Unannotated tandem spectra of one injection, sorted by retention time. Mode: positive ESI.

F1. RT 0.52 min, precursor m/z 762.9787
186.1107 : 20
212.9189 : 12
267.9409 : 13
269.9372 : 12
393.9654 : 16
456.0067 : 10
519.9996 : 22
540.0076 : 31
602.0173 : 59
677.9625 : 33
678.9649 : 14
693.9779 : 23
695.9758 : 44
721.9530 : 64
722.9868 : 17
737.9613 : 17
739.9688 : 100
740.9611 : 18

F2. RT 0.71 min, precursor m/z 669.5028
226.9389 : 9
255.8232 : 6
271.9362 : 7
329.9507 : 7
375.2653 : 13
424.4388 : 10
468.8584 : 13
503.7559 : 7
505.1852 : 7
527.4335 : 8
540.0038 : 22
590.6174 : 6
596.3516 : 7
613.6872 : 7
621.9756 : 10
622.0282 : 100
623.0333 : 7
639.9837 : 8

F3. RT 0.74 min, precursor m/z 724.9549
310.9334 : 10
352.0151 : 10
371.9681 : 10
514.7258 : 10
520.0012 : 10
562.0121 : 11
582.0228 : 61
582.6342 : 10
630.5875 : 10
647.9233 : 10
677.9640 : 10
681.9506 : 31
692.1664 : 11
701.9659 : 100
702.9686 : 15
703.9511 : 46
711.9498 : 14
713.9398 : 16

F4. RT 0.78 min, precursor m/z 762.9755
229.9221 : 9
292.9164 : 10
393.9691 : 11
518.0013 : 9
540.0027 : 30
582.0276 : 11
602.0187 : 24
622.0283 : 10
655.9720 : 10
677.9613 : 37
695.9774 : 36
719.9680 : 9
721.9621 : 74
722.9566 : 10
737.9644 : 20
739.9636 : 100
740.9609 : 31
742.9684 : 10

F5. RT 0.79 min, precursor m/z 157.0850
87.0459 : 4
95.9716 : 5
106.9920 : 100
114.9701 : 5
115.9601 : 5
116.9758 : 93
125.0039 : 13
126.9550 : 8
128.9451 : 6
130.0112 : 10
133.9785 : 5
134.9894 : 13
141.9616 : 5
146.9585 : 9
146.9781 : 6

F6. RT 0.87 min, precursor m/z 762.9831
164.9832 : 11
174.9794 : 11
227.9291 : 11
309.9500 : 13
373.9727 : 14
393.9660 : 22
396.9672 : 12
477.9926 : 40
502.0076 : 10
540.0007 : 12
602.0234 : 38
603.0063 : 11
603.0635 : 13
677.9680 : 58
695.9774 : 54
721.9548 : 98
739.9571 : 100
740.9757 : 13

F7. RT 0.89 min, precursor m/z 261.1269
141.9805 : 10
173.8689 : 6
177.8664 : 5
190.8760 : 5
196.9181 : 9
201.0871 : 10
205.9203 : 6
219.0598 : 5
219.9067 : 8
234.9240 : 12
237.0068 : 6
238.9161 : 7
261.1297 : 100

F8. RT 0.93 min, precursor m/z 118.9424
90.9492 : 100
102.0148 : 47

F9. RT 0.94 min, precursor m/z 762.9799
225.9982 : 9
289.9352 : 8
329.9581 : 11
331.9613 : 10
373.9654 : 9
540.0063 : 12
602.0211 : 24
675.9548 : 9
677.9661 : 27
695.9715 : 35
696.9647 : 7
721.9536 : 68
722.9626 : 14
736.9476 : 8
738.9377 : 8
739.9609 : 100
740.9628 : 28
741.9635 : 10

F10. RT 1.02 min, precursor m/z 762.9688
269.9359 : 11
289.9376 : 12
289.9998 : 14
331.9606 : 16
352.9504 : 10
393.9687 : 27
539.9559 : 10
540.0075 : 25
602.0256 : 26
659.3354 : 11
677.9645 : 63
678.9660 : 15
695.9654 : 54
696.9765 : 12
721.9571 : 71
722.9551 : 30
739.8598 : 12
739.9646 : 100

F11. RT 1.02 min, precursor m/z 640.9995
79.0516 : 30
105.9838 : 39
148.9697 : 29
229.9131 : 38
234.8306 : 30
256.8091 : 35
278.7614 : 42
369.9318 : 48
454.0012 : 41
498.4380 : 30
510.8163 : 36
523.4224 : 32
540.0175 : 54
601.9702 : 35
602.0170 : 57
603.0378 : 100
637.9729 : 30
640.9962 : 54

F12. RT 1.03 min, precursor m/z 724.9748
232.9275 : 11
519.0017 : 12
561.9974 : 21
602.0198 : 17
622.0243 : 14
629.9321 : 10
644.0108 : 13
645.0235 : 10
650.9449 : 10
657.1230 : 12
684.2744 : 12
701.9639 : 100
702.9416 : 13
703.9461 : 11
704.0109 : 12
713.9406 : 22
721.9698 : 20
724.9794 : 71

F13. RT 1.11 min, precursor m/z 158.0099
91.0103 : 6
104.0347 : 10
106.9912 : 100
114.9314 : 6
114.9752 : 15
115.9691 : 11
116.9750 : 62
117.9344 : 30
124.9672 : 7
125.0027 : 43
125.9516 : 8
128.9500 : 82
134.0111 : 8
134.9907 : 18
135.9448 : 22
141.9568 : 22
146.9548 : 12
150.9743 : 7

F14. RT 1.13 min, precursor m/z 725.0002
184.9582 : 9
202.2492 : 9
351.9494 : 12
455.9948 : 10
582.0065 : 9
586.3907 : 9
599.9323 : 13
602.0124 : 16
610.9175 : 16
616.1542 : 9
618.9495 : 9
648.8025 : 9
663.9301 : 10
677.1307 : 13
701.9587 : 100
703.9635 : 26
704.9708 : 10
711.9650 : 22

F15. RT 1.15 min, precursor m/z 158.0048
90.9484 : 4
97.9694 : 6
99.9260 : 4
106.9912 : 89
113.9644 : 4
114.9701 : 26
116.9759 : 91
117.9322 : 11
125.0049 : 34
128.9499 : 54
133.9509 : 6
134.9900 : 9
135.9437 : 24
139.0619 : 4
141.9602 : 4
145.9416 : 14
146.9581 : 8
158.0032 : 100

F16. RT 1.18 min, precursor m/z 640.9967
248.9124 : 38
272.9911 : 40
289.9445 : 70
312.9595 : 68
337.8310 : 38
415.7036 : 40
415.9767 : 49
438.7899 : 66
473.9991 : 53
477.9879 : 72
532.5995 : 66
539.7690 : 40
543.0009 : 40
543.2273 : 94
558.0483 : 55
593.6609 : 45
602.0292 : 100
622.0139 : 77

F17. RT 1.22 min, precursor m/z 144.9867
97.9678 : 11
100.9658 : 12
106.9417 : 7
114.9679 : 5
115.9644 : 5
117.9806 : 4
118.9667 : 5
119.9713 : 5
120.9390 : 7
121.9663 : 100
122.0173 : 15
125.9917 : 9
127.9754 : 6
128.0717 : 6
131.9616 : 60

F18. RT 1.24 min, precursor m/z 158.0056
97.0974 : 6
106.9917 : 100
114.9705 : 18
116.9746 : 60
117.9365 : 18
118.9400 : 9
124.9661 : 9
124.9852 : 6
125.0051 : 25
128.9516 : 79
135.9180 : 6
135.9438 : 34
141.9563 : 6
144.9686 : 6
145.9436 : 8
151.9711 : 7
153.9424 : 9
158.0035 : 75

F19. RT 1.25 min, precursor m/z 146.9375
84.9457 : 10
88.9507 : 7
102.9429 : 8
105.9469 : 12
118.9408 : 32
118.9611 : 6
121.9698 : 14
123.9638 : 100
124.0131 : 11
124.9769 : 12
125.9627 : 11
128.9325 : 7
128.9492 : 27
130.0069 : 11
130.0461 : 6
131.9658 : 9
133.9599 : 69
134.9589 : 8

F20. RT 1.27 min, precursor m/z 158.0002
78.9973 : 13
97.9699 : 14
103.0714 : 4
106.9919 : 100
114.9756 : 10
116.9750 : 84
117.9305 : 7
125.0029 : 34
128.9524 : 44
134.9857 : 9
135.9259 : 6
135.9469 : 12
144.9580 : 5
145.9399 : 18
146.9611 : 12
153.0002 : 9
153.9547 : 15
158.0014 : 37

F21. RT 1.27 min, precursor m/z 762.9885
248.9162 : 9
351.9544 : 13
373.9708 : 11
419.9784 : 12
518.0123 : 14
519.9997 : 13
538.0167 : 10
539.9996 : 37
602.0239 : 58
677.9649 : 76
678.9610 : 12
693.9831 : 10
695.9641 : 47
696.9664 : 15
721.9432 : 74
739.9576 : 100
740.9638 : 19
741.9597 : 13

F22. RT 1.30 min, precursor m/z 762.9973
274.9283 : 8
316.9441 : 8
439.9970 : 9
457.9827 : 15
476.0039 : 12
540.0036 : 29
542.0251 : 8
602.0259 : 28
677.9663 : 34
695.9672 : 12
721.8952 : 12
721.9537 : 78
722.9491 : 11
737.9482 : 10
739.9628 : 100
740.9775 : 10
741.9490 : 9
741.9962 : 9

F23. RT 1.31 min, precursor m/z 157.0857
78.9957 : 6
95.9741 : 7
106.9918 : 100
111.9724 : 5
112.0052 : 4
114.9661 : 6
116.9764 : 97
124.9786 : 6
125.0015 : 36
126.9557 : 7
134.9381 : 6
139.9653 : 9
146.9606 : 10
157.0849 : 23

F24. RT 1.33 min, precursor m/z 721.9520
246.8967 : 9
299.0103 : 9
350.9617 : 9
356.8780 : 8
436.8555 : 11
505.8970 : 10
555.9178 : 14
581.0369 : 12
582.0089 : 14
583.0388 : 15
678.0104 : 10
693.9469 : 13
695.9656 : 13
698.5630 : 9
701.9589 : 100
702.9718 : 9
703.9676 : 16
711.9587 : 30

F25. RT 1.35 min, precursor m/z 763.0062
164.9814 : 11
311.9449 : 11
373.9522 : 8
415.9692 : 7
477.9904 : 9
540.0082 : 14
602.0238 : 23
603.0173 : 7
677.9681 : 41
695.9602 : 10
721.9571 : 55
722.9629 : 16
723.9708 : 9
739.9650 : 100
740.9738 : 16
741.9189 : 12
741.9688 : 7
742.9688 : 12

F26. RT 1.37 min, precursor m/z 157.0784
97.0077 : 5
106.9921 : 100
111.9693 : 9
113.9628 : 11
115.9640 : 18
116.0851 : 5
116.9758 : 43
125.0049 : 57
127.9728 : 6
128.9470 : 8
133.9530 : 13
134.9837 : 8
135.9440 : 6
139.9630 : 8
152.9937 : 5

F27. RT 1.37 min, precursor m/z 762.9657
164.9806 : 15
393.9647 : 11
435.9800 : 11
502.0024 : 9
519.1683 : 10
540.0076 : 22
564.0167 : 14
602.0305 : 53
677.9616 : 81
695.9778 : 29
697.0247 : 14
701.9390 : 16
721.9451 : 76
722.9655 : 9
737.9654 : 9
739.9590 : 100
740.9352 : 16
740.9683 : 20

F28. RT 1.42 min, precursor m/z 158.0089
84.9609 : 5
88.9524 : 6
90.9461 : 10
106.9915 : 100
113.9612 : 5
114.9721 : 22
116.9749 : 71
117.9827 : 8
124.9694 : 11
125.0019 : 47
128.9504 : 63
135.9437 : 10
137.9509 : 6
139.9558 : 6
141.9607 : 7
145.9393 : 8
146.9621 : 15
153.9554 : 5

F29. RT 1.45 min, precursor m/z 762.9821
299.0214 : 14
329.9582 : 14
332.9367 : 14
349.9672 : 18
351.9581 : 15
373.9674 : 15
405.8914 : 14
478.9808 : 16
518.0048 : 22
540.0068 : 36
602.0257 : 70
675.9762 : 16
677.9628 : 100
695.9702 : 52
721.9520 : 83
722.9550 : 38
739.9712 : 96
740.9729 : 23

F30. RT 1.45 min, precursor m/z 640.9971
149.9404 : 78
190.8722 : 81
226.9051 : 72
229.8054 : 66
244.9141 : 69
258.8261 : 69
369.0484 : 66
420.4974 : 100
436.2128 : 94
486.2859 : 75
543.0104 : 72
552.7050 : 72
563.6738 : 88
574.6868 : 72
581.2044 : 100
599.9573 : 69
603.0197 : 100
622.0149 : 75

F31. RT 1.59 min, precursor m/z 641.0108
254.9261 : 57
263.0379 : 55
287.9512 : 69
309.9521 : 55
354.9342 : 67
385.3208 : 100
467.7602 : 81
472.7234 : 74
478.2408 : 62
480.7242 : 57
518.6925 : 62
525.7205 : 98
534.6285 : 57
558.4376 : 57
559.8432 : 55
563.0076 : 55
601.9493 : 57
602.0363 : 83

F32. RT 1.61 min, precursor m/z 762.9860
269.9389 : 18
336.9551 : 22
435.9803 : 16
518.0000 : 31
540.0041 : 28
582.0176 : 17
602.0132 : 28
622.0288 : 24
677.9601 : 89
678.9880 : 23
693.9758 : 28
695.9786 : 36
721.9578 : 82
737.9755 : 25
738.9393 : 18
739.9647 : 100
740.9671 : 18
741.9697 : 14

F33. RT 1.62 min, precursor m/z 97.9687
77.9987 : 80
86.0066 : 24
87.0039 : 100
88.0247 : 11
90.9476 : 15
96.0083 : 9
97.9667 : 48

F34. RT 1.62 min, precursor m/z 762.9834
186.9582 : 9
212.9199 : 9
249.9716 : 10
325.9759 : 9
331.9537 : 11
455.9901 : 16
540.0054 : 18
602.0211 : 15
622.0237 : 15
675.9547 : 10
677.9651 : 66
678.9639 : 11
695.9758 : 33
721.9611 : 54
722.9478 : 16
739.8901 : 11
739.9702 : 100
740.9662 : 15

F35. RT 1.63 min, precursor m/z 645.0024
131.9572 : 52
208.9059 : 52
274.9205 : 62
290.0065 : 52
361.8328 : 67
465.2818 : 52
498.2336 : 55
532.6642 : 60
539.6730 : 64
576.7242 : 67
592.5786 : 100
602.0165 : 57
603.9907 : 52
617.8545 : 50
623.0257 : 95
635.6846 : 50
642.8274 : 57
643.4888 : 52

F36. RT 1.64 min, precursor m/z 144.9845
84.9579 : 5
91.9524 : 6
99.9607 : 6
100.9904 : 6
101.0262 : 7
105.9313 : 8
119.9724 : 9
121.9660 : 100
122.0181 : 5
123.9296 : 5
126.9496 : 6
126.9677 : 9
127.0423 : 8
131.9626 : 67
133.0511 : 8
133.9816 : 7
144.9815 : 90

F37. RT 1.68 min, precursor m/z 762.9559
252.9301 : 14
265.9564 : 12
274.9356 : 14
393.9702 : 31
455.9837 : 14
538.0020 : 11
540.0037 : 30
602.0223 : 54
677.9697 : 77
695.9711 : 47
719.9548 : 11
721.9506 : 97
722.9510 : 21
723.9880 : 18
737.9576 : 20
739.9575 : 100
740.9716 : 28
742.9793 : 12

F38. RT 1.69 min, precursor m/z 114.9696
90.9468 : 100
91.9499 : 5
92.9480 : 5
97.9723 : 7
98.0604 : 4
100.9416 : 43
104.0115 : 7
108.9582 : 4

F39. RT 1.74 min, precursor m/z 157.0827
90.9497 : 8
106.9917 : 100
107.9425 : 6
114.9532 : 7
114.9733 : 7
116.9754 : 64
117.9333 : 7
125.0032 : 8
125.0192 : 10
128.9498 : 12
129.0233 : 10
129.9802 : 12
133.9487 : 12
134.9839 : 5
135.9426 : 9
153.9559 : 5
157.0849 : 65

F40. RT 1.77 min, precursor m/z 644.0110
143.1701 : 3
164.0015 : 3
212.9182 : 3
291.9359 : 5
328.7704 : 4
336.8015 : 4
349.9621 : 4
377.8331 : 4
453.7812 : 6
470.1029 : 4
481.7349 : 4
559.8142 : 4
569.7277 : 3
597.8764 : 3
602.0060 : 6
637.9824 : 4
640.9955 : 14
644.0126 : 100

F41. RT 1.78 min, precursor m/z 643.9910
242.8729 : 25
317.2433 : 26
328.7788 : 21
381.7997 : 24
397.6850 : 26
427.8596 : 30
453.7331 : 25
518.0108 : 23
558.7169 : 23
564.7040 : 27
565.3290 : 40
587.7352 : 35
590.8107 : 35
601.9865 : 31
602.0336 : 34
603.0178 : 31
641.0236 : 100
641.5128 : 60

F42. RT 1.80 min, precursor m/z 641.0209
247.9397 : 100
311.9403 : 70
323.7431 : 70
360.9431 : 61
372.9188 : 55
384.2395 : 59
480.9902 : 73
481.2308 : 82
499.5505 : 82
519.9630 : 61
546.7366 : 57
562.0012 : 100
576.5148 : 73
591.9990 : 64
602.0235 : 70
604.0450 : 80
622.0323 : 77
626.6763 : 59

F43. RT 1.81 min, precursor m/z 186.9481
97.9687 : 16
103.9710 : 9
114.9743 : 15
117.9358 : 21
118.9431 : 30
119.9469 : 8
119.9747 : 32
123.9462 : 16
128.9467 : 20
129.9752 : 12
136.9488 : 9
141.9586 : 30
145.9295 : 51
145.9555 : 21
159.9708 : 19
163.9386 : 100
174.9777 : 20
181.9503 : 32

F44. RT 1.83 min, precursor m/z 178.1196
84.0772 : 26
91.0564 : 44
116.0351 : 22
117.0247 : 19
119.0507 : 100
128.0648 : 29
128.9487 : 20
132.0063 : 28
133.0115 : 22
134.9835 : 29
145.9432 : 18
146.9292 : 22
150.0120 : 57
155.8803 : 20
159.9408 : 32
160.9726 : 31
161.0062 : 24
165.9680 : 45

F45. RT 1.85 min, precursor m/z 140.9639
95.9749 : 6
97.9692 : 100
113.9629 : 43
115.9799 : 6
118.9433 : 12
126.9674 : 7
128.9394 : 11
136.9537 : 6

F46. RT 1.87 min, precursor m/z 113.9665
90.9472 : 42
93.9569 : 3
100.9431 : 29
101.9432 : 2
103.0184 : 3
108.9561 : 2
113.9632 : 100

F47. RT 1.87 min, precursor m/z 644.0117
311.8477 : 6
372.9574 : 5
391.1295 : 6
428.7977 : 5
453.9906 : 6
511.6946 : 5
540.2501 : 5
561.3478 : 8
573.6319 : 8
590.6759 : 5
600.0895 : 4
602.0200 : 16
604.6746 : 5
622.0152 : 6
623.0423 : 5
641.0015 : 16
641.5188 : 9
644.0135 : 100

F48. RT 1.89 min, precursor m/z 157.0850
78.9921 : 9
89.9666 : 7
106.9923 : 100
108.9429 : 6
114.9745 : 6
115.9660 : 5
116.9760 : 60
117.8512 : 4
117.9321 : 5
117.9845 : 5
125.0024 : 25
128.9462 : 9
133.9778 : 19
134.9878 : 12
135.9507 : 7
146.0378 : 10

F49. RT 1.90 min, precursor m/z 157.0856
74.9412 : 5
78.9965 : 7
95.9718 : 7
106.9922 : 100
112.9751 : 5
115.9622 : 5
116.9755 : 43
117.9374 : 9
117.9824 : 5
124.9710 : 4
125.0014 : 39
128.9516 : 9
134.9856 : 14
146.9584 : 13
149.0154 : 7
153.0095 : 10
153.9514 : 4
157.0831 : 31

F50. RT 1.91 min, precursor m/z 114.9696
84.8675 : 7
90.9469 : 100
92.9463 : 9
100.9434 : 45
101.9453 : 4
108.9593 : 5

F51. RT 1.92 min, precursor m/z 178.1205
88.0133 : 5
102.9670 : 4
105.0677 : 5
113.9604 : 7
114.9817 : 3
119.0519 : 39
121.1127 : 3
132.9931 : 4
135.0462 : 4
136.9359 : 5
149.0115 : 9
149.9376 : 5
150.0141 : 7
159.9469 : 4
167.9473 : 5
178.1221 : 100

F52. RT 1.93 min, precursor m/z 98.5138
77.9976 : 20
78.9986 : 10
84.9463 : 7
86.0103 : 12
87.0035 : 100
90.0093 : 7
95.0104 : 9
96.0105 : 47
97.0074 : 5

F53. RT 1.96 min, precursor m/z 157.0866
78.9972 : 15
82.9588 : 6
97.0058 : 5
106.9906 : 80
107.9502 : 8
113.9650 : 6
113.9774 : 6
114.9749 : 10
115.9571 : 5
116.9771 : 100
125.0026 : 37
128.8879 : 6
130.0168 : 6
137.0444 : 6
139.0688 : 9
143.0086 : 8
149.0658 : 8
157.0827 : 56

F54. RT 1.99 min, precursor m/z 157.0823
106.9918 : 67
108.9578 : 6
112.9773 : 8
114.9660 : 6
116.9764 : 100
117.9344 : 9
117.9824 : 8
125.0023 : 24
126.9515 : 5
127.9796 : 7
128.9469 : 6
131.9822 : 5
134.9764 : 5
140.0721 : 6
140.9580 : 5
141.9496 : 5
154.9948 : 6
157.0839 : 88

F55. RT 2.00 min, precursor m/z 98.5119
77.9987 : 23
82.9936 : 6
87.0047 : 100
88.0055 : 6
96.0095 : 11
97.0078 : 8

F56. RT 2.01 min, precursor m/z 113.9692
90.9472 : 100
91.9477 : 7
99.9593 : 6
100.9418 : 66
103.0131 : 6

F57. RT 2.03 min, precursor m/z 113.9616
90.9473 : 28
100.9425 : 35
101.9451 : 2
108.9584 : 5
113.9631 : 100

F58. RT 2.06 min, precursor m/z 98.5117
77.9990 : 32
78.9971 : 5
83.9960 : 5
84.9396 : 4
87.0040 : 100
88.0066 : 8
90.9869 : 5
96.0084 : 19

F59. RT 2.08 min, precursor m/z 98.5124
77.9998 : 8
82.9965 : 11
85.9929 : 5
86.0058 : 8
87.0036 : 100
90.9889 : 5
95.9457 : 5
96.0073 : 17

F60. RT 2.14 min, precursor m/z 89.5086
77.9989 : 29
82.9962 : 10
87.0036 : 100

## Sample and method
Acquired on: maXis
Study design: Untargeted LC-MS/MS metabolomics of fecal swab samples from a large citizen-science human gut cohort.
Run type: blank
Title: AmericanGut3K dataset
